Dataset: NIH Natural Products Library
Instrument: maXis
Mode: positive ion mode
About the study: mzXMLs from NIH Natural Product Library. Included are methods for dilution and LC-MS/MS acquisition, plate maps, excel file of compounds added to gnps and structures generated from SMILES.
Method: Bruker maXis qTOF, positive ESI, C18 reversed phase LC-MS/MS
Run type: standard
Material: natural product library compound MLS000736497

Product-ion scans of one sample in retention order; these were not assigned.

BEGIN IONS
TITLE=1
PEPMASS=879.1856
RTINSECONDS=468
471.104 999
172.115 614
473.102 569
472.108 221
116.053 209
474.104 131
286.035 101
173.117 60
128.143 56
475.101 42
288.031 34
268.023 33
174.111 30
END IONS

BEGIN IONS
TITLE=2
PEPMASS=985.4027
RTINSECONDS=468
471.104 999
473.100 862
172.115 598
472.106 311
474.105 180
116.054 149
475.095 92
128.144 84
173.118 80
286.036 80
537.394 64
288.030 64
268.026 55
270.018 49
395.167 42
173.148 36
286.302 34
477.366 34
116.029 31
174.111 31
125.098 30
753.498 30
END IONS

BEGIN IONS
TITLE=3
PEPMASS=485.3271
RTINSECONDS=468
482.301 999
241.963 979
142.938 921
442.733 921
164.137 842
443.395 842
401.267 823
470.292 823
344.189 784
293.093 725
329.864 725
111.050 705
332.080 705
427.894 646
269.262 627
103.998 588
306.806 529
260.173 451
263.706 451
481.139 313
482.004 255
END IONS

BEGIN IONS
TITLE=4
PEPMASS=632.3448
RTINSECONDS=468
572.396 999
293.171 966
233.082 893
251.094 884
630.397 802
216.131 762
460.260 753
189.094 729
520.274 614
575.352 590
403.208 573
306.127 557
244.139 532
518.265 491
152.059 483
463.239 483
323.172 475
217.148 467
233.111 467
198.134 458
248.138 458
133.106 450
END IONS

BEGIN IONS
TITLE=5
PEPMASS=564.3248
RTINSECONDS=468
561.402 999
504.359 926
482.379 907
156.063 683
240.119 638
392.240 532
279.084 513
322.191 473
483.382 467
505.363 401
371.841 375
236.022 355
488.500 355
128.076 348
538.664 348
126.943 342
226.950 329
95.081 316
112.946 309
318.052 309
291.256 302
561.340 302
END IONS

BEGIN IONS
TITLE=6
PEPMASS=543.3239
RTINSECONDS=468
541.392 999
258.129 990
540.398 878
179.071 840
162.928 737
434.253 700
111.048 570
299.065 570
118.978 542
425.473 523
161.062 513
134.940 485
339.666 485
502.030 467
539.297 467
225.075 457
459.291 457
498.388 457
226.079 448
166.933 439
483.416 439
540.855 439
END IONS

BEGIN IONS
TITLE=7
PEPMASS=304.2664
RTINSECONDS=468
212.239 999
143.005 511
144.927 377
END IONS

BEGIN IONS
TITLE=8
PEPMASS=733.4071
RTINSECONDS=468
310.162 999
279.086 917
370.193 795
261.071 747
233.082 686
730.488 659
261.144 585
482.294 550
297.095 523
537.389 455
673.466 442
284.748 435
251.090 415
412.202 415
676.436 415
191.154 394
731.627 394
361.230 387
730.975 381
269.111 367
506.271 367
729.487 347
END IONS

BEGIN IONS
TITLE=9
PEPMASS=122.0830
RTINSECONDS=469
107.071 999
106.066 758
120.081 419
END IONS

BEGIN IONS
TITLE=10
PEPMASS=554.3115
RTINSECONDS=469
185.080 999
552.353 669
167.071 339
439.230 333
551.354 324
379.213 313
139.074 295
551.632 243
261.880 211
137.894 194
306.179 182
151.079 162
550.619 151
138.065 148
282.273 142
112.114 139
139.023 139
233.072 136
492.325 136
182.088 130
133.067 127
297.202 127
END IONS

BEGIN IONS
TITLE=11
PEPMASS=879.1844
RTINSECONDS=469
471.104 999
172.115 580
473.102 478
472.106 214
474.105 160
116.052 117
286.034 75
270.022 53
173.117 49
288.031 45
174.109 43
475.104 39
128.142 38
226.951 34
268.029 31
537.393 27
117.053 24
538.385 23
END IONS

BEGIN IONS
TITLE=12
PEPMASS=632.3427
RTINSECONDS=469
251.091 999
293.171 977
216.139 766
266.134 744
572.391 715
216.096 591
244.133 532
215.068 518
433.242 511
460.273 511
573.386 511
294.177 503
308.150 488
159.105 430
517.283 416
205.085 408
223.098 401
438.793 401
247.038 394
262.143 394
280.158 394
575.353 394
END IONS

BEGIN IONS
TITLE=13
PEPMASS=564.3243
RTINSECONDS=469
482.387 999
392.233 723
258.132 605
561.406 559
505.363 519
259.136 513
240.117 473
212.128 440
280.119 440
504.363 375
370.264 348
503.342 342
451.215 335
478.179 329
497.337 329
151.071 322
368.201 322
311.137 309
542.968 302
194.114 296
309.710 296
352.240 296
END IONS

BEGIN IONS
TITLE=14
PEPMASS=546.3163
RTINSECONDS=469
207.061 999
434.250 983
161.057 946
225.077 889
490.319 531
544.364 531
435.253 505
543.393 505
489.312 484
377.197 442
151.073 436
209.044 379
432.236 379
179.075 363
437.212 347
185.081 300
155.166 294
263.132 294
121.847 284
179.906 284
193.053 284
144.932 279
END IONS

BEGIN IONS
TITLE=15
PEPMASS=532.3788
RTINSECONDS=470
143.017 999
529.392 513
194.025 353
369.205 353
197.021 346
212.019 346
428.454 340
224.964 333
268.025 333
181.088 306
336.808 306
287.218 300
288.126 300
207.893 293
473.292 286
477.201 286
144.025 280
145.009 280
210.992 280
105.001 273
161.023 273
168.896 273
END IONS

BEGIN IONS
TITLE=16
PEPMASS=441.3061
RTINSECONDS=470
153.059 999
336.888 753
137.056 688
129.145 671
181.047 655
290.146 622
439.494 606
438.508 557
438.243 426
182.048 377
242.827 360
371.162 311
217.089 295
413.911 82
END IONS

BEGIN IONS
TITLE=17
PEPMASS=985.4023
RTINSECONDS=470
471.102 999
473.103 685
172.115 674
116.052 449
472.106 391
474.100 165
288.034 144
128.142 135
537.397 133
286.033 126
173.116 120
174.109 104
475.091 90
432.269 69
730.971 65
471.271 63
161.082 62
243.938 62
549.339 62
171.860 61
360.274 60
172.084 59
END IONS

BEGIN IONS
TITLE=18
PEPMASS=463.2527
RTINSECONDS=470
351.177 999
157.043 449
208.979 428
409.244 421
111.081 415
184.911 388
137.063 367
296.106 367
352.171 367
192.110 347
295.106 333
201.064 313
297.103 313
352.199 299
239.036 292
216.977 272
227.020 265
225.885 258
360.210 245
167.010 224
277.116 224
233.017 218
END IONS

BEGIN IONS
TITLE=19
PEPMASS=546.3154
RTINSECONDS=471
434.249 999
544.421 963
544.377 780
489.310 668
209.057 566
183.063 454
543.375 423
165.053 362
432.232 331
331.098 326
378.188 326
147.043 311
207.064 306
437.210 306
543.416 296
330.226 291
308.227 285
491.346 275
146.935 270
425.292 265
232.993 260
444.318 260
END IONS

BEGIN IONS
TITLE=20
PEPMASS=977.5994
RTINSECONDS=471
463.302 999
464.305 168
537.393 166
351.178 95
538.394 65
465.312 64
540.399 35
459.330 30
464.359 20
END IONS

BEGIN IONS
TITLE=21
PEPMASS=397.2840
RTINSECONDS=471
95.087 999
169.015 920
98.972 793
113.102 745
105.068 697
123.038 697
310.309 634
243.057 555
379.292 539
144.927 444
262.116 349
END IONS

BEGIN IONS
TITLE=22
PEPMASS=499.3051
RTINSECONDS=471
459.316 999
123.011 954
391.217 835
459.340 775
483.145 775
470.452 686
171.034 656
317.239 656
438.177 656
195.101 611
497.323 611
134.095 597
442.319 582
445.262 582
189.001 567
349.377 537
496.401 522
497.399 507
344.872 477
496.592 477
459.326 462
472.712 462
END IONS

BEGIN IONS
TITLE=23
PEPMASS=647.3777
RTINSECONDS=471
590.403 999
284.150 540
344.162 502
373.285 490
229.072 472
391.300 465
149.057 441
535.321 441
154.084 422
245.115 409
538.396 403
410.331 397
176.146 366
568.420 360
286.039 341
265.117 335
642.490 335
577.405 329
590.079 329
163.073 323
644.580 323
165.102 316
END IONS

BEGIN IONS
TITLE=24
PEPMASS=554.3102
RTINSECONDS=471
551.355 999
551.632 566
135.002 458
239.049 441
195.071 425
313.182 408
346.848 408
550.656 408
138.053 400
311.288 391
439.216 391
552.350 383
497.372 375
149.094 358
305.935 358
440.224 358
208.057 350
298.344 350
99.087 325
491.344 325
216.134 316
326.911 316
END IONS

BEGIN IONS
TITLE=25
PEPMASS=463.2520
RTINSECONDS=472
351.179 999
141.052 346
407.241 241
158.965 204
207.036 204
460.315 196
130.163 192
293.168 187
461.281 187
270.766 166
341.297 158
354.177 158
417.136 158
227.035 154
424.357 154
95.087 150
117.839 150
225.051 146
145.011 129
329.236 129
352.170 129
353.189 129
END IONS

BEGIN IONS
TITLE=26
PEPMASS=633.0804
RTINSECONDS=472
631.397 999
248.126 960
572.400 844
460.266 776
631.442 718
514.309 699
570.409 699
308.157 631
293.171 505
223.142 475
228.284 475
270.112 475
301.060 475
356.022 475
630.251 475
357.071 456
371.170 456
277.223 446
378.278 446
287.000 437
588.369 437
601.333 437
END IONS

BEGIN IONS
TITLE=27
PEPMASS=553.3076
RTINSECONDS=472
550.628 999
298.352 749
551.632 570
551.345 460
123.089 429
350.192 429
167.067 421
379.208 406
264.272 382
512.357 382
124.087 343
160.895 343
239.055 343
462.068 343
137.054 320
227.083 320
313.175 320
156.991 312
439.252 312
144.989 304
129.051 297
280.146 289
END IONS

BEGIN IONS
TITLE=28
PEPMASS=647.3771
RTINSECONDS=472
535.329 999
536.323 883
590.402 842
229.069 802
138.007 700
182.084 550
568.429 516
645.369 503
423.200 462
130.156 455
284.148 428
132.103 387
256.285 387
275.770 387
323.162 387
173.010 381
423.145 381
463.322 381
475.993 381
183.067 374
344.175 374
286.147 367
END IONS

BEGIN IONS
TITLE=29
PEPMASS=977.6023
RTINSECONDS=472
463.302 999
464.304 450
537.394 297
465.316 211
466.324 120
459.318 101
460.323 97
538.397 93
466.317 85
407.253 73
342.154 58
539.366 58
458.524 57
351.170 56
465.484 56
397.358 54
158.967 52
409.840 52
249.016 51
265.990 51
354.177 50
333.089 49
END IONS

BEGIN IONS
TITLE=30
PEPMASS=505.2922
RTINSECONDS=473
391.210 999
184.887 884
503.328 826
254.256 528
347.230 500
416.315 480
234.109 423
334.347 413
393.218 413
396.201 413
321.261 403
179.178 394
252.871 394
502.365 384
135.083 375
394.231 375
178.000 365
254.294 355
337.195 355
466.498 355
376.140 346
200.111 336
END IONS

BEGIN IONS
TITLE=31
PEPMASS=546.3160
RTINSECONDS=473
437.217 999
490.324 867
543.387 823
151.027 793
331.129 793
289.097 764
203.967 749
210.054 749
240.205 749
281.153 749
510.867 720
136.935 705
435.254 705
497.391 705
136.147 691
179.093 661
209.057 661
187.085 646
221.984 646
509.149 646
183.075 632
544.423 632
END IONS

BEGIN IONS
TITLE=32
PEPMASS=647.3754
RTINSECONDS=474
644.414 999
538.386 537
284.154 518
536.342 509
535.321 457
205.122 438
280.150 438
251.093 391
318.182 377
645.407 335
591.397 316
645.489 316
391.198 311
200.094 297
272.163 297
479.260 292
376.206 283
423.201 278
440.283 273
165.057 259
590.405 254
147.077 250
END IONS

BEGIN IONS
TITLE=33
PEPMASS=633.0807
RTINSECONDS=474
293.174 999
248.128 572
460.259 396
631.430 344
266.144 338
280.166 286
133.099 272
477.323 258
464.304 238
570.364 203
162.812 200
211.105 200
214.004 190
294.172 190
204.137 183
101.858 179
560.384 179
189.091 176
319.194 172
460.287 172
493.263 169
576.382 169
END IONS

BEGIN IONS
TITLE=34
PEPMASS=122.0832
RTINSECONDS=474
106.066 999
107.069 350
108.067 231
END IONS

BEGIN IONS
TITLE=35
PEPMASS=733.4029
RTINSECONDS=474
730.448 999
731.464 722
670.432 700
187.074 488
672.434 450
346.167 442
300.160 430
279.088 423
730.504 377
260.167 346
288.157 346
318.168 334
189.094 327
206.078 319
233.076 319
292.170 319
237.075 300
251.096 300
254.146 296
672.524 281
673.455 265
230.152 257
END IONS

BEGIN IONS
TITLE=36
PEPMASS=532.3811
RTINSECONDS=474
143.018 999
529.395 430
145.008 347
345.238 326
360.176 319
351.396 312
464.274 312
115.018 305
280.136 298
219.173 291
312.343 284
375.893 284
179.000 278
248.049 278
298.346 278
121.097 270
211.027 270
213.015 270
281.156 270
284.275 270
511.965 264
332.106 257
END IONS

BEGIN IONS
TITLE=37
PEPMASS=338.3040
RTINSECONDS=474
224.127 999
184.887 615
135.113 442
204.191 423
240.229 403
265.250 394
219.211 375
270.216 346
251.118 279
300.975 48
END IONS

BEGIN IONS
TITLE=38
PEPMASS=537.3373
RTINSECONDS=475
369.210 999
535.306 648
185.152 531
430.384 513
215.792 495
439.999 495
150.983 477
353.065 468
201.016 459
321.165 459
357.183 459
532.410 432
371.208 423
429.282 423
271.156 414
370.206 414
120.103 405
424.082 405
426.820 405
513.275 405
229.033 396
333.020 396
END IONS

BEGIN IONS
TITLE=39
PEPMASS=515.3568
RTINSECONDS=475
143.015 999
115.022 572
105.003 261
172.110 179
116.054 142
294.935 125
133.029 111
191.031 111
114.970 109
318.861 109
227.962 106
283.279 106
144.014 101
287.201 99
513.380 99
515.351 99
105.033 97
404.251 97
107.966 94
184.889 94
228.070 94
168.188 92
END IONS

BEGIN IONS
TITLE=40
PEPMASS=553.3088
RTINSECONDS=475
550.627 999
551.627 440
377.194 311
318.172 301
179.034 290
511.834 285
144.929 263
156.070 263
114.154 258
138.114 258
300.360 252
378.188 252
440.245 252
161.137 247
298.348 242
549.834 236
284.261 231
138.065 226
184.070 226
294.133 215
313.173 215
226.004 210
END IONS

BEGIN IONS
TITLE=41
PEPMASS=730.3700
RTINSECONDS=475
728.497 999
346.161 601
300.159 401
279.084 394
670.433 334
318.170 311
306.172 296
364.181 277
672.445 271
282.151 252
727.507 252
673.433 242
560.316 239
294.129 219
379.207 217
235.096 209
260.164 199
328.153 199
388.169 197
347.166 192
727.462 182
233.079 179
END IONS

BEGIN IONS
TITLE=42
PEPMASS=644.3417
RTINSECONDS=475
642.421 999
234.147 822
320.149 758
535.319 540
256.134 537
586.406 525
121.014 498
207.136 480
472.270 411
274.143 406
474.285 396
584.390 384
585.392 340
228.136 337
534.299 298
216.137 274
423.201 262
587.421 256
532.291 253
262.142 238
281.159 232
276.150 221
END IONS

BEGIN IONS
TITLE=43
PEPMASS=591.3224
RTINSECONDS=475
480.268 999
479.264 954
482.270 939
302.222 895
282.285 805
366.158 761
565.701 761
139.053 731
367.128 731
309.339 686
219.193 671
260.131 671
240.260 656
253.878 656
368.136 656
464.672 656
588.900 656
589.412 656
310.315 641
367.141 626
461.260 611
588.320 611
END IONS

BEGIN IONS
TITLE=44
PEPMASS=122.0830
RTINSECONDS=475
107.073 999
120.081 294
106.064 223
108.088 223
END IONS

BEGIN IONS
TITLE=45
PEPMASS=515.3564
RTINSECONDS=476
143.014 999
115.020 348
515.362 344
145.007 326
161.027 235
144.017 169
146.019 163
197.127 157
143.088 144
330.844 141
116.027 135
158.962 128
104.994 125
219.058 122
172.110 119
329.207 119
133.032 116
273.185 116
175.969 113
405.215 110
149.941 106
475.316 106
END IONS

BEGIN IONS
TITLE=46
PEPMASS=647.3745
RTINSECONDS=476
644.411 999
535.318 659
586.408 562
645.419 503
534.299 397
234.147 338
274.144 319
584.390 305
262.145 299
585.393 277
207.137 240
321.152 238
223.096 236
536.319 230
320.151 224
472.267 224
362.152 222
533.282 212
228.141 207
280.158 203
588.418 201
532.281 191
END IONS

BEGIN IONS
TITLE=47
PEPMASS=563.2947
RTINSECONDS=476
197.081 999
179.070 778
560.392 731
561.392 685
151.076 594
451.224 428
503.329 342
239.090 248
448.263 209
504.350 183
208.131 169
279.080 169
391.207 160
336.140 152
161.054 140
228.137 129
198.081 128
500.368 128
199.093 126
453.245 124
180.075 119
151.127 117
END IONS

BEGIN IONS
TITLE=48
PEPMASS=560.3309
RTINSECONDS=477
179.070 999
197.079 728
503.330 631
151.074 585
448.263 431
451.230 402
558.378 383
133.064 365
391.210 273
236.129 256
449.271 238
181.122 236
336.138 224
446.254 199
234.118 193
111.042 191
180.075 162
504.327 156
239.091 148
208.134 146
386.226 144
388.249 133
END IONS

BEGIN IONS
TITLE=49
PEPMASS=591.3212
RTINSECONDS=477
479.257 999
588.406 647
184.884 565
537.325 508
509.859 500
489.865 458
367.134 451
391.308 442
480.258 442
213.108 434
589.429 426
157.108 418
351.124 409
474.240 393
118.063 385
187.076 385
302.167 377
253.897 360
273.125 360
512.316 360
335.334 352
545.353 336
END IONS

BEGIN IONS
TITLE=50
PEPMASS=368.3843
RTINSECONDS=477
235.829 999
129.850 944
147.069 907
348.124 888
184.892 796
160.928 777
284.291 777
340.191 740
186.976 703
329.669 703
204.066 611
225.176 592
366.092 592
324.325 574
337.209 481
300.095 389
231.116 222
END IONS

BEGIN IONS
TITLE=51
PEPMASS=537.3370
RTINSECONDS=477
369.207 999
370.213 729
181.121 647
312.321 581
136.094 573
121.068 500
164.137 500
522.178 467
534.892 459
459.821 442
179.068 434
185.062 426
149.133 418
403.223 418
276.114 409
307.874 409
144.016 401
120.114 393
304.121 377
237.133 368
488.562 368
473.240 360
END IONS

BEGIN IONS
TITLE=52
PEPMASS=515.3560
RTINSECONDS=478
143.016 999
515.358 388
105.002 280
405.222 251
115.021 229
298.879 172
287.971 159
318.790 156
145.008 150
109.885 146
116.054 140
135.025 140
175.030 140
513.524 137
257.209 134
216.149 130
217.192 130
107.964 127
161.029 127
173.117 124
123.109 118
133.035 118
END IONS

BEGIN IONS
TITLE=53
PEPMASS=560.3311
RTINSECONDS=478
558.374 999
179.070 935
197.080 399
151.074 363
503.328 290
181.121 258
446.249 233
451.233 233
105.070 223
448.266 215
239.089 203
236.128 147
388.251 134
318.129 129
391.207 128
447.253 124
449.267 122
336.140 119
372.181 119
279.079 106
133.065 104
180.075 99
END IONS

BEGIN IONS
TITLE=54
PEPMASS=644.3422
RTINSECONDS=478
642.419 999
535.323 618
584.391 586
474.293 409
303.147 385
234.150 346
472.267 288
280.150 270
536.319 270
477.321 262
586.413 260
216.099 240
223.092 229
262.145 229
205.123 223
360.134 218
207.136 214
279.142 201
152.998 188
529.336 188
278.141 177
479.262 175
END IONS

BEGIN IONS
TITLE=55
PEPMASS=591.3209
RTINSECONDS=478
479.261 999
569.333 662
545.356 652
589.411 623
300.067 574
377.222 574
133.076 534
225.120 494
281.293 494
517.333 484
535.376 484
419.000 475
502.386 475
317.154 465
129.988 455
281.119 445
367.136 445
405.184 445
283.272 435
182.099 405
227.023 405
301.051 405
END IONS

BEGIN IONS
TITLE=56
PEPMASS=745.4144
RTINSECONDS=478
685.477 999
249.158 874
379.231 856
686.474 685
663.487 594
664.512 588
380.230 565
514.318 508
687.480 445
537.390 417
538.399 411
626.450 394
179.112 371
469.335 354
425.075 348
573.357 337
179.011 331
293.117 331
685.533 331
214.132 308
296.180 308
254.110 303
END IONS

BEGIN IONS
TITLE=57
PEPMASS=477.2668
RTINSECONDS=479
365.194 999
153.054 968
366.196 388
253.067 222
125.061 163
116.054 151
154.059 139
305.169 118
171.065 104
136.914 101
475.295 95
172.066 92
311.137 92
97.880 88
366.252 87
417.303 87
235.066 85
274.133 85
472.094 82
99.945 80
165.197 80
241.824 80
END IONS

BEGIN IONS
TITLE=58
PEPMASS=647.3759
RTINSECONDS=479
223.097 999
586.403 508
536.329 368
644.407 359
535.321 328
474.280 306
205.084 292
645.423 256
414.264 208
534.301 202
177.090 164
234.147 161
589.355 161
224.097 150
587.411 147
537.330 144
475.272 136
584.385 133
262.142 132
280.154 125
302.136 124
362.164 118
END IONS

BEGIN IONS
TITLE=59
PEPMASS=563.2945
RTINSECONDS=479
560.388 999
151.076 653
561.394 645
179.070 630
448.263 494
197.080 476
236.125 476
503.338 396
133.065 328
181.083 276
181.122 263
388.241 258
505.351 239
329.207 234
449.256 226
501.375 221
331.184 216
453.246 213
339.110 206
239.087 200
208.128 177
276.120 177
END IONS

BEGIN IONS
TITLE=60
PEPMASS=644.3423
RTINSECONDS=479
586.406 999
535.322 718
280.153 694
216.141 627
474.280 393
477.317 392
584.390 367
298.162 336
262.143 331
414.261 297
244.135 286
217.142 279
190.159 273
472.263 269
234.147 266
423.193 258
302.132 240
217.124 229
587.404 229
475.282 227
536.328 227
642.417 188
END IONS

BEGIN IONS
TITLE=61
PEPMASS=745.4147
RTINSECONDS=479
685.473 999
686.480 638
295.164 521
663.495 484
529.343 420
366.233 404
379.223 388
260.120 372
664.509 372
439.226 367
477.323 351
579.358 345
407.295 319
688.429 319
687.474 303
551.366 292
625.461 292
301.130 287
573.341 282
235.151 271
414.296 266
711.417 266
END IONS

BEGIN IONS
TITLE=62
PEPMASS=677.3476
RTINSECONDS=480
675.457 999
505.273 793
617.402 613
674.453 500
506.269 421
393.157 364
618.404 350
540.402 307
451.207 298
461.290 294
237.946 263
610.956 250
674.490 250
371.883 245
642.928 245
136.112 241
160.043 241
537.380 237
296.202 223
188.069 219
205.080 219
281.093 219
END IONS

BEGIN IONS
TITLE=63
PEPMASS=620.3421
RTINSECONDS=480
240.957 999
579.334 856
577.334 578
411.148 496
499.358 488
577.372 488
224.947 481
242.955 443
576.889 443
216.984 421
198.210 391
340.367 383
369.187 383
618.395 383
409.149 368
335.206 360
108.957 346
253.072 346
578.348 346
181.053 338
412.152 323
243.134 316
END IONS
